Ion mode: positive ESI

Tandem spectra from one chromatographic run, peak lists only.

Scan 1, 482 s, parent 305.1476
164.9115  71
167.9891  56
184.9846  79
191.0685  100
288.2187  76
303.1472  71

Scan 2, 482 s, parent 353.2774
75.0253  10
83.0941  7
95.0112  6
101.0415  4
113.0676  9
117.0673  9
121.0588  6
131.0883  5
141.0699  5
141.1086  7
147.0830  13
149.0956  10
153.0954  5
213.0127  4
219.1773  5
295.2768  9
305.2759  5
313.2932  42
313.6949  5
314.2865  5
331.3016  100
331.6815  6
332.3023  31
333.1963  6
333.3181  11
349.3123  17
350.1377  8
350.3147  4
351.1732  6
351.2248  9

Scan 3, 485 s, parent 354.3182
75.0244  8
77.0065  12
90.9809  3
95.0181  7
97.0472  4
100.0664  4
117.0706  9
118.0720  3
121.0679  3
129.0749  6
131.0894  8
135.0822  4
145.1038  4
147.0833  12
148.0878  5
149.0965  8
313.2885  25
331.3032  100
332.3049  31
349.3159  15
352.2621  4
354.3199  47

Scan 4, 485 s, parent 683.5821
151.0726  4
187.1494  5
209.0799  4
243.9604  5
350.8705  5
353.2850  100
354.2915  15
355.0665  5
355.1804  4
355.2809  8
368.7886  6
431.3386  5
466.9032  4
511.1992  5
515.4449  9
522.9141  16
533.2825  5
642.9963  5
643.5873  11
664.7753  4
680.4499  8
681.3017  6
681.4335  7
681.4680  6
681.5676  7

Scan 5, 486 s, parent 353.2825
75.0249  11
77.0044  12
95.0152  5
99.0656  4
117.0727  6
131.0889  14
135.0823  4
147.0841  9
251.2738  5
313.2907  31
331.3018  100
332.3070  19
349.3158  7
350.3142  4
353.2831  21

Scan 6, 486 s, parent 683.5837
123.0767  4
153.0022  13
184.8892  5
198.0767  5
198.1748  6
219.1456  4
239.2380  6
279.0572  6
297.2025  8
318.1421  5
344.3455  6
353.1860  7
353.2861  100
354.2766  27
357.0968  4
359.2756  5
362.2551  6
364.3599  6
376.7542  4
388.2018  5
393.3083  6
411.2527  6
515.9210  4
516.4248  5
521.2784  8
562.2008  8
565.3460  5
609.4253  4
617.1121  5
631.5065  5
643.5984  6
645.6114  5
648.3353  4
667.3031  10
680.3423  6
681.3355  5

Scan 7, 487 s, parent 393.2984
89.0592  7
107.0776  9
137.0556  7
154.1104  10
181.0470  8
233.1400  8
236.1632  7
237.1015  6
268.9209  7
333.2386  5
349.2918  5
353.2704  6
390.9629  5
391.0084  6
391.1925  6
391.2870  5
393.2995  100

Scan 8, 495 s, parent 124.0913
83.0598  7
115.9646  3
124.0877  100

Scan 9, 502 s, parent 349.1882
135.0052  7
209.0741  10
302.0962  6
304.0117  7
332.1254  6
347.1708  12
349.1848  100

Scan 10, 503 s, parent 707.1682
169.0564  6
199.1902  7
208.0254  5
209.0739  5
216.9223  5
227.0399  4
232.0479  9
250.1052  5
285.0050  8
288.0122  6
293.1392  4
295.1029  5
299.0797  4
302.1240  6
327.9843  5
347.9724  4
355.0696  5
371.0983  10
373.1113  7
375.0812  5
401.1874  5
429.0956  6
432.0790  5
444.6970  5
462.0116  4
495.2625  5
572.3462  5
626.3112  4
692.4235  9
705.3195  8
707.1660  100

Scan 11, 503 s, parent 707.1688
140.8952  2
148.0712  4
149.0339  2
155.0997  2
167.0501  2
221.0807  3
223.0621  3
225.0437  4
241.0393  2
268.9970  2
284.0251  2
286.0114  3
297.0911  2
299.0619  2
300.0428  2
301.0501  3
303.0560  2
355.0636  5
356.0667  4
357.0702  5
360.0326  2
371.1002  5
372.1058  3
373.0973  9
391.1198  2
431.0882  4
446.1239  3
447.1215  2
448.1130  3
485.3990  2
569.3538  2
586.8220  2
703.4874  2
703.9236  2
705.6343  2
707.1688  100

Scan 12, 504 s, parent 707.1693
209.0314  1
223.0626  2
225.0683  1
253.1039  1
266.1700  1
266.9923  2
268.0030  1
282.0648  1
283.0325  2
285.0065  2
297.0787  2
299.0608  3
300.0671  1
301.0602  2
322.1899  1
341.0271  1
355.0619  2
356.0754  1
357.0700  4
360.0275  1
361.0256  2
362.0108  1
371.1115  2
372.1048  5
373.1117  6
374.1071  3
375.0924  1
429.0802  1
432.0822  1
445.1229  2
446.0850  1
446.1250  1
447.1147  2
448.1207  1
521.1356  1
707.1690  100

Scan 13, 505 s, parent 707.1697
206.9030  1
209.0151  1
223.0617  4
225.0519  2
226.0422  1
282.0581  1
285.0051  2
286.0168  1
290.1593  1
297.0815  3
299.0638  4
299.1031  1
300.0593  2
301.0580  2
311.1616  1
343.1258  1
355.0682  3
356.0710  3
357.0653  2
358.0670  2
360.0281  1
361.0179  1
371.0995  6
372.1033  8
373.1041  7
374.1009  1
375.0772  1
431.0961  1
432.0845  1
445.1182  3
446.1186  2
447.1170  2
448.1143  2
518.7911  1
705.2214  1
707.1672  100

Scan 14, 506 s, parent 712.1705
173.0688  4
357.9228  3
438.2215  3
443.2207  5
465.7081  3
543.0740  4
545.1722  4
547.4093  4
647.9865  4
649.5780  4
663.5483  4
664.1711  5
674.0408  3
692.5490  5
708.1711  19
709.1674  100
709.3884  7
710.1712  70
712.1610  8

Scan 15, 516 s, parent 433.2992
85.1048  8
98.9837  5
131.9725  6
149.0227  6
151.1525  7
159.0471  5
164.9912  9
180.9780  19
182.9964  7
194.9892  14
197.0053  12
198.0117  13
198.9900  5
200.9983  8
208.9115  6
210.9890  10
213.0110  25
214.9830  7
215.0017  8
215.0244  4
229.0024  24
249.0837  6
259.8215  5
267.1286  5
283.0806  5
293.2076  5
298.9871  10
299.1284  7
363.2701  8
368.2104  7
376.3491  8
415.0078  7
431.2266  8
433.2971  100

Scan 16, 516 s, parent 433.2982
89.0602  4
167.0432  7
179.0012  5
180.9895  9
190.9023  3
195.0028  4
195.9974  5
196.9806  4
197.0173  15
198.0213  4
198.9922  25
199.9960  6
210.9923  8
212.0454  4
212.9867  5
214.9877  4
216.9937  5
217.0528  5
229.0087  12
230.0051  5
231.0609  4
234.9570  5
256.8246  6
262.8270  6
281.0771  4
281.1089  12
307.1183  5
339.2769  4
351.1857  4
352.1675  4
373.1592  6
378.2345  6
393.3022  5
431.2491  16
431.3260  6
433.2987  100

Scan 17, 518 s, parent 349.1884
101.0605  6
188.0645  7
239.1437  5
321.1343  6
349.1857  100

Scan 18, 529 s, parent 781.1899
117.0929  5
136.0445  5
175.1288  5
181.0472  10
184.0758  5
223.0641  11
226.0471  5
233.1764  7
297.0916  6
299.0686  11
300.0627  5
300.9290  5
302.0664  5
315.1848  6
338.1574  5
341.0767  8
345.9712  5
356.0382  5
357.0684  12
359.0194  5
372.1024  6
374.0786  5
377.0895  5
399.7229  6
417.0325  6
429.0802  8
430.0807  5
438.8708  5
447.1089  7
452.6636  5
473.2095  7
572.8970  6
578.9069  5
593.0256  5
644.0060  5
781.1813  100

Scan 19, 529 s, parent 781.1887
137.0580  1
149.0457  3
223.0614  3
224.0629  2
225.0408  4
225.0642  1
251.1374  2
270.9622  1
283.0421  2
285.0069  4
287.0074  4
297.0829  3
299.0710  7
300.0573  2
301.0614  3
327.1416  2
355.0610  2
356.0701  2
359.0222  3
371.0871  2
371.1281  2
372.1000  7
373.0932  5
374.1011  1
375.1033  3
415.0303  2
429.0898  2
445.1222  3
446.1161  1
447.1366  2
503.1031  3
504.1128  1
505.1033  1
520.1399  2
521.1508  1
781.1866  100

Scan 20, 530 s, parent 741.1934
149.0466  13
150.0432  8
167.0523  18
207.0267  6
223.0679  5
225.0461  23
239.0957  24
243.0533  5
266.0883  6
281.0511  27
285.0032  5
295.0922  5
299.0623  100
300.0609  38
301.0609  13
341.0165  5
344.9833  8
345.9780  5
355.0733  22
356.0738  14
357.0667  4
359.0287  25
360.0334  8
361.0255  9
415.0297  9
416.0408  12
429.0892  20
430.0931  19
431.0951  13
432.0786  6
445.1239  7
503.1074  55
504.1025  27
505.1010  11
506.1048  10
521.1178  7

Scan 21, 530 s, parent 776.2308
165.0692  13
167.0560  8
174.0786  9
207.0324  12
223.0680  37
224.0645  10
225.0474  18
226.0440  14
227.0398  12
268.0017  10
281.0514  18
285.0100  36
287.0100  11
297.0883  16
299.0626  100
300.0677  24
301.0702  18
343.0084  12
355.0692  95
356.0804  15
357.0561  9
359.0306  13
359.6974  9
360.0458  8
371.1015  68
372.0970  36
373.0912  15
429.0908  26
430.0882  16
445.1231  42
446.1271  15
447.1171  10
503.1064  25
506.1082  12
678.0295  8
726.1674  9

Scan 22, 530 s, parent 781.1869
149.0443  2
223.0627  4
225.0426  5
225.0748  2
227.0424  2
228.0578  1
267.9981  1
269.9872  1
281.0580  2
288.0076  2
297.0854  2
299.0667  6
300.0616  4
301.0610  4
355.0679  7
356.0745  2
357.0699  5
358.0713  2
359.0352  2
360.0286  2
371.0993  6
372.1068  4
373.0991  6
374.1030  2
391.1111  2
429.0795  1
431.0810  1
445.1078  3
446.1296  4
447.1225  3
448.1244  3
503.1205  2
504.1142  3
505.0878  2
778.2483  2
781.1889  100

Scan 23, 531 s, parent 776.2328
149.0418  24
167.0543  27
195.1507  12
208.0316  11
209.0233  17
223.0635  25
224.0690  26
225.0441  71
226.0399  12
227.0363  22
267.0141  20
269.0099  12
281.0492  52
285.0110  48
286.0112  20
287.0139  26
297.0766  33
299.0648  85
300.0648  51
301.0562  17
303.0219  11
355.0697  70
356.0701  43
359.0258  28
360.0272  11
361.0302  13
371.1021  100
372.0992  47
373.0982  27
429.0856  25
430.0870  39
445.1170  56
446.1321  19
503.1016  20
741.1892  18
776.2341  12

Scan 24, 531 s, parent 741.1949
149.0427  13
167.0523  16
225.0459  18
239.0955  19
240.0958  9
268.9901  4
281.0535  12
282.0618  7
283.0296  5
285.0048  4
285.0298  5
299.0613  100
300.0655  32
301.0640  14
303.0575  4
343.0056  6
344.9758  10
346.9729  5
355.0699  19
356.0749  9
358.9966  3
359.0315  23
360.0308  8
361.0431  5
371.0949  5
375.0751  3
415.0352  13
429.0871  24
430.0907  24
431.0855  5
433.0515  5
503.1074  47
504.1047  32
505.1052  19
506.1052  9
738.4958  4

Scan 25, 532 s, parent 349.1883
81.0700  84
145.0696  91
210.0853  100
225.9766  56
323.9008  62
347.2667  78

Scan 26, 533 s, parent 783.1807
373.0987  3
506.1042  3
781.1899  100
783.1865  43

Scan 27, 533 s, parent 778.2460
91.0597  16
151.0432  18
157.1230  19
167.0510  45
198.0479  15
223.0654  57
225.0393  54
239.1370  15
265.0277  17
266.9912  22
277.0099  16
284.0329  18
285.0126  38
296.8713  20
299.0601  99
301.0518  22
322.0481  15
343.0179  18
355.0533  33
356.0741  50
359.0289  39
360.0094  18
371.1010  100
372.1082  31
373.1046  39
401.2821  21
430.0896  24
431.0677  18
442.8928  18
445.1166  46
446.0407  17
446.1194  36
503.1124  38
598.1673  17
734.5416  20
741.3393  15

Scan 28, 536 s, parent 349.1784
113.1333  100
130.9998  91
143.1000  62
191.9340  59
308.8705  47
333.3130  76
347.1656  82

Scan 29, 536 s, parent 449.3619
91.0551  14
113.0649  14
141.1615  22
157.0849  14
168.0592  12
171.0147  24
178.8993  12
190.9164  19
235.0880  15
282.1361  13
283.1384  16
284.8169  15
295.0292  14
380.9825  11
404.2755  12
431.0820  12
432.2796  12
446.2814  13
447.0187  15
447.1972  14
447.2720  27
447.3498  100
447.8403  11

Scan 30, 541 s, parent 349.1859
101.0595  3
168.0661  3
217.1112  5
234.1569  4
247.1055  3
291.1986  3
347.1840  5
349.1836  100

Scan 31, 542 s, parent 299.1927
91.0462  51
114.0226  73
116.0612  54
154.1461  68
173.0704  63
184.8875  63
207.0646  49
240.1667  46
260.0268  68
281.2538  66
297.0981  83
297.2366  100

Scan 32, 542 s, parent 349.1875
162.0303  8
191.8670  5
221.1511  5
235.0201  7
312.1021  5
347.1783  8
349.1849  100

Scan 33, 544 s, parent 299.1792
101.0592  6
109.0607  8
168.0033  8
172.9553  6
184.8869  8
200.1089  6
224.0997  8
252.9563  7
281.1406  8
293.9227  6
299.1829  100

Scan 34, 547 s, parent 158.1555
102.0905  19
115.9636  6
133.9756  6
158.1555  100

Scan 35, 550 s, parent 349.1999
210.1383  44
293.1302  51
347.1765  100

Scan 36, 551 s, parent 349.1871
80.9466  7
161.0866  7
213.0900  4
219.0469  6
235.0587  5
289.1032  5
289.1356  6
291.1127  5
347.2142  5
349.1832  100

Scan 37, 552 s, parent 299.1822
109.0994  9
158.1250  8
176.0740  5
189.1630  5
253.1821  5
256.2556  5
279.1574  4
299.1785  100

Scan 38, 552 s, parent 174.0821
158.0901  18
174.0804  100

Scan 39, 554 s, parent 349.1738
162.9053  47
163.1568  80
277.1883  55
291.1162  42
291.2409  47
292.1599  80
334.1900  42
347.1846  100
347.2848  45

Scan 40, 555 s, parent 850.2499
117.0892  11
149.0402  11
167.0478  12
168.0569  12
196.1425  11
223.0655  34
224.0609  32
225.0473  23
226.0464  22
239.0935  12
266.9915  14
269.9955  10
281.0526  11
283.0438  26
285.0079  53
291.2100  10
299.0568  100
326.9696  19
341.0142  11
355.0693  96
355.3533  11
356.0736  42
357.0688  12
359.0240  31
371.0951  57
372.1083  29
373.0739  10
373.1042  12
374.1241  10
429.0958  18
445.1201  37
446.1222  14
446.1573  19
580.1679  12
689.4982  12
850.2611  19
